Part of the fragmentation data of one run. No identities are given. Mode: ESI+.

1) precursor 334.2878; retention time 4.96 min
97.1007/0.141
127.0560/0.148
162.0938/0.120
167.0771/0.201
173.1550/0.208
199.0479/0.120
210.0038/0.088
212.8892/0.099
251.2601/0.152
280.2596/0.336
290.2580/0.116
290.8907/0.201
298.2732/0.270
299.2721/0.191
305.8972/0.139
308.9163/0.216
314.9286/0.113
316.2836/1.000
330.8768/0.216
332.6683/0.208

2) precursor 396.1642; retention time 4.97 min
193.1252/0.135
194.1675/0.156
247.0252/0.185
261.0353/0.128
265.0912/0.176
267.1295/0.341
275.0719/0.053
277.0354/0.156
277.0675/0.231
281.0614/0.142
281.9003/0.165
295.1952/0.199
304.9930/0.158
325.1111/0.101
336.9906/0.156
337.8825/0.178
354.3403/0.153
357.8271/0.247
359.2381/0.167
360.1503/0.458
378.1590/1.000
378.2392/0.133
379.1632/0.229
380.8487/0.062
380.9267/0.119
389.1656/0.124
393.2986/0.133
394.3011/0.169

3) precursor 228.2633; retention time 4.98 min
228.2221/0.005
228.2677/1.000

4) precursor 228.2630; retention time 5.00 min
228.2678/1.000

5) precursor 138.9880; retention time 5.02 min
84.9584/0.861
102.9709/1.000
111.9846/0.063
120.9789/0.688
138.9907/0.552

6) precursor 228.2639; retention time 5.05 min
85.0629/0.038
132.9228/0.011
201.1586/0.012
209.9624/0.027
228.2672/1.000

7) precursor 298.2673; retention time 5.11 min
108.0777/0.064
133.0654/0.053
192.1021/0.120
203.1728/0.042
224.0120/0.012
231.9255/0.093
250.2539/0.093
251.2553/0.038
254.2575/0.053
262.2546/0.038
268.2740/0.046
270.9147/0.058
271.0738/0.045
279.1303/0.063
280.2296/0.044
280.2638/1.000
280.9476/0.026
281.0708/0.026
281.2656/0.195
286.3073/0.052
296.2170/0.018
298.2685/0.136

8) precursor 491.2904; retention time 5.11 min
80.0538/0.241
86.0373/0.107
89.0603/0.559
90.0617/0.141
103.0758/0.238
107.0672/0.105
117.0886/0.236
124.0763/0.126
129.0904/0.116
131.1070/0.160
133.0856/1.000
146.0923/0.282
147.1006/0.137
161.1181/0.167
171.9705/0.104
177.1121/0.540
178.1114/0.162
180.1079/0.107
217.1219/0.146
228.1452/0.117
330.2096/0.127
391.2210/0.128
433.2371/0.110
449.2673/0.180
475.2798/0.191
488.2877/0.243
488.7859/0.204
489.3302/0.103

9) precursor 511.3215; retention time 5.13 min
89.0576/0.672
90.0636/0.260
103.0743/0.921
117.0888/0.389
131.0667/0.206
133.0836/0.985
133.1510/0.259
134.0899/0.202
155.0941/0.324
177.1115/1.000
186.9888/0.206
188.0987/0.208
190.1283/0.257
221.1367/0.402
225.1048/0.230
237.1686/0.221
239.1450/0.285
265.1665/0.413
270.9338/0.213
275.1602/0.345
277.1021/0.336
303.1531/0.249
397.2510/0.211
397.9934/0.200
419.2583/0.259
481.8246/0.206
504.3186/0.206
507.4987/0.783

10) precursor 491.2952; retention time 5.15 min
89.0574/0.716
103.0725/0.241
133.0848/1.000
159.1002/0.256
177.1116/0.757
195.1174/0.186
197.1727/0.243
210.9751/0.196
221.1519/0.196
233.0599/0.198
239.1466/0.181
260.9207/0.269
264.7296/0.264
283.1746/0.179
308.8568/0.211
313.9441/0.260
336.1072/0.196
371.2273/0.252
389.2217/0.275
438.2036/0.181
442.6868/0.241
444.8252/0.192
474.2896/0.222
479.5291/0.177
482.2508/0.245
488.8001/0.232
489.3276/0.177
491.3007/0.693

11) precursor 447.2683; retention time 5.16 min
103.0696/0.124
103.0955/0.211
119.0843/0.199
145.1211/0.153
147.0998/0.226
212.0141/0.166
251.1020/0.193
276.1891/0.134
284.8764/0.141
297.1226/0.124
305.9181/0.174
309.1452/0.155
317.1745/0.172
324.2851/0.127
325.2658/0.157
327.2976/0.152
352.1570/0.166
357.9476/0.176
361.3740/0.141
362.3526/0.155
399.2635/0.169
401.2178/0.153
403.1642/0.143
416.8788/0.134
444.7661/0.369
445.2600/0.260
445.3762/0.277
447.2698/1.000

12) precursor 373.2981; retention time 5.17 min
111.0775/0.017
136.0032/0.011
159.1158/0.014
191.9886/0.015
195.1382/0.021
245.8647/0.017
253.2190/0.013
253.9818/0.011
254.2473/1.000
254.3097/0.016
255.2503/0.146
259.1532/0.018
259.2072/0.011
280.2630/0.015
285.3457/0.024
327.9072/0.023
331.2149/0.015
336.2961/0.013
345.9850/0.011
353.2098/0.013
355.2065/0.020
364.1794/0.015
371.1888/0.020
371.2309/0.018
371.3260/0.015

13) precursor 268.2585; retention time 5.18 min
93.0659/0.289
97.0818/0.513
100.9902/0.431
121.0976/0.366
135.0827/0.716
158.9962/0.668
223.0322/0.267
227.0835/0.401
231.1036/0.237
231.1302/0.310
232.9290/0.254
236.0860/1.000
238.2514/0.409
245.0942/0.448
248.9395/0.392
249.0644/0.284
250.9436/0.607
254.0984/0.483
256.7393/0.060

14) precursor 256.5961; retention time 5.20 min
103.0827/0.138
133.0991/0.184
135.0803/0.351
135.0984/0.148
136.0924/0.138
138.0336/0.138
146.9989/0.189
149.1285/0.122
160.0467/0.176
161.0110/0.153
169.0522/0.555
173.0093/0.125
177.0080/0.240
178.0577/0.154
190.9403/0.130
199.1688/0.158
202.8924/0.138
203.0226/0.181
219.0932/0.131
221.0420/0.210
227.0904/0.177
236.0879/0.788
239.1589/0.149
239.9288/0.161
245.0904/1.000
246.2257/0.131
253.0748/0.186
254.0983/0.823

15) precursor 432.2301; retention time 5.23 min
103.0738/0.481
117.0907/0.183
131.1053/0.177
132.0821/0.198
135.0773/0.174
149.0997/0.329
178.9155/0.211
193.1594/0.148
210.0931/0.229
217.1187/0.244
239.0804/0.157
283.1843/0.216
295.8239/0.214
298.2713/1.000
299.2766/0.224
316.0750/0.185
319.1852/0.177
333.2163/0.235
335.1361/0.177
342.2775/0.246
371.6815/0.172
386.8624/0.172
389.0982/0.163
389.1986/0.155
393.2092/0.174
414.3236/0.192
423.7629/0.187
432.2271/0.218

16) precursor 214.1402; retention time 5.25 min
97.9657/1.000
109.0983/0.889
209.0476/0.455

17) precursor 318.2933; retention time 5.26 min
123.0715/0.246
188.1213/0.240
240.2728/0.251
254.2888/0.093
259.0813/0.265
263.1820/0.142
264.2680/0.139
265.2468/0.210
270.2782/0.508
278.9071/0.240
282.2855/0.495
283.2772/0.339
297.1599/0.221
299.2809/0.109
300.2858/1.000
301.2787/0.208
308.9002/0.150

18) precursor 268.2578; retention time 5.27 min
177.0048/0.157
185.0334/0.177
187.0878/0.201
199.0588/0.174
228.8840/0.145
232.0452/0.194
233.1894/0.174
241.9427/0.196
268.2612/1.000

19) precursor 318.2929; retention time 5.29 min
89.0608/0.131
95.0827/0.090
99.0463/0.081
207.2147/0.078
209.0436/0.106
211.1053/0.113
215.0618/0.091
240.2722/0.111
250.8662/0.104
252.2635/0.278
262.1245/0.063
262.9228/0.096
264.2759/0.101
267.1760/0.124
270.9198/0.124
271.2813/0.093
271.9284/0.103
282.2802/1.000
283.2791/0.078
289.1629/0.116
294.1860/0.141
297.9199/0.138
300.1451/0.118
300.2870/0.575
301.2930/0.147
302.2913/0.120
316.2469/0.063
316.3256/0.128

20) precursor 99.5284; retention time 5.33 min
79.0151/0.439
88.0217/0.570
93.9892/0.079
97.0267/1.000
97.9911/0.477

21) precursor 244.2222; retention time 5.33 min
95.0843/0.536
123.1264/0.240
221.9186/0.202
226.2110/0.753
227.1996/1.000
229.1375/0.161

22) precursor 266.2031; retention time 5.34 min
110.1044/0.061
120.1620/0.015
149.0986/0.062
151.0051/0.058
161.9242/0.095
206.0779/0.066
210.9492/0.096
215.0192/0.035
231.9231/0.096
248.9601/0.024
266.2057/1.000

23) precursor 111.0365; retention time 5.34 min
90.5257/1.000
98.5250/0.275
99.5281/0.337

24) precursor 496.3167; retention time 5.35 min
87.0784/0.275
89.0571/0.437
103.0751/0.596
108.0785/0.260
117.0903/0.899
131.1053/0.599
133.0858/0.697
143.1058/0.273
147.0986/0.513
161.1188/0.518
175.1043/0.354
175.1328/0.462
177.1138/1.000
179.1250/0.263
199.0938/0.296
235.1568/0.268
237.1710/0.283
249.1673/0.293
257.1539/0.283
263.1942/0.467
266.8471/0.278
320.6719/0.298
386.1036/0.273
391.2298/0.280
391.3466/0.323
494.0609/0.245
494.7676/0.268
496.3230/0.245

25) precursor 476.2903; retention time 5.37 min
104.0750/0.085
111.0812/0.068
117.0917/0.107
125.0317/0.082
131.0809/0.077
147.1014/0.106
161.1267/0.058
163.1259/0.080
172.1061/0.079
177.1158/0.065
181.1095/0.057
191.1308/0.075
205.1497/0.085
221.0763/0.088
223.1339/0.073
267.1711/0.083
277.1465/0.061
286.0850/0.078
323.1876/0.066
333.1233/0.083
350.8982/0.082
369.8654/0.077
419.2335/0.059
473.2391/0.074
473.8151/0.079
474.1908/0.081
474.3159/0.098
476.2942/1.000

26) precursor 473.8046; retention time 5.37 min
89.0558/0.154
89.0954/0.197
101.0626/0.189
103.0752/0.623
117.0895/0.939
129.0849/0.154
133.0860/0.568
145.0831/0.187
147.0987/1.000
148.1033/0.160
161.1150/0.483
191.1318/0.438
194.9128/0.154
203.0630/0.172
205.1378/0.414
229.0744/0.166
247.0872/0.191
300.9058/0.215
311.1216/0.168
329.1738/0.195
339.8678/0.229
358.1957/0.166
371.2585/0.152
377.1757/0.172
387.2273/0.152
402.2463/0.306
412.2728/0.219
461.3094/0.152

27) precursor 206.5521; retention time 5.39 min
105.0318/1.000
106.0383/0.101
106.0540/0.029
106.9225/0.067
107.0379/0.089
160.9898/0.185
179.0013/0.442
180.0032/0.143
184.0011/0.089
186.0429/0.137
188.9717/0.089
195.0477/0.144
195.0824/0.104
197.0071/0.195
204.0532/0.253

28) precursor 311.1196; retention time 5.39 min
111.0048/0.867
115.9180/0.240
140.0948/0.240
149.0642/1.000
164.1131/0.747
165.0312/0.987
171.1171/0.987
176.9990/0.720
220.1781/0.667
265.0962/0.720
294.2738/0.920
308.2936/0.733
309.2126/0.987

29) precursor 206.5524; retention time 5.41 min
102.9667/0.032
105.0324/1.000
105.0791/0.042
106.0351/0.145
152.9442/0.038
160.9944/0.148
165.1141/0.056
179.0153/0.059
183.9799/0.042
184.0032/0.077
189.9733/0.063
195.0472/0.304
195.1857/0.094
197.0112/0.262
202.0153/0.062
204.0501/0.099

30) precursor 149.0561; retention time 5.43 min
90.9015/0.305
105.0282/0.238
113.9651/0.270
131.9744/0.291
149.0598/1.000

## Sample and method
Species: Homo sapiens
Instrument: maXis
Sample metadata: clinical group: healthy; method: C18 reverse phase, ESI positive, maXis; material: facial skin swab; extract: ethanol-water 1:1
Title: Shiseido skin samples
Repository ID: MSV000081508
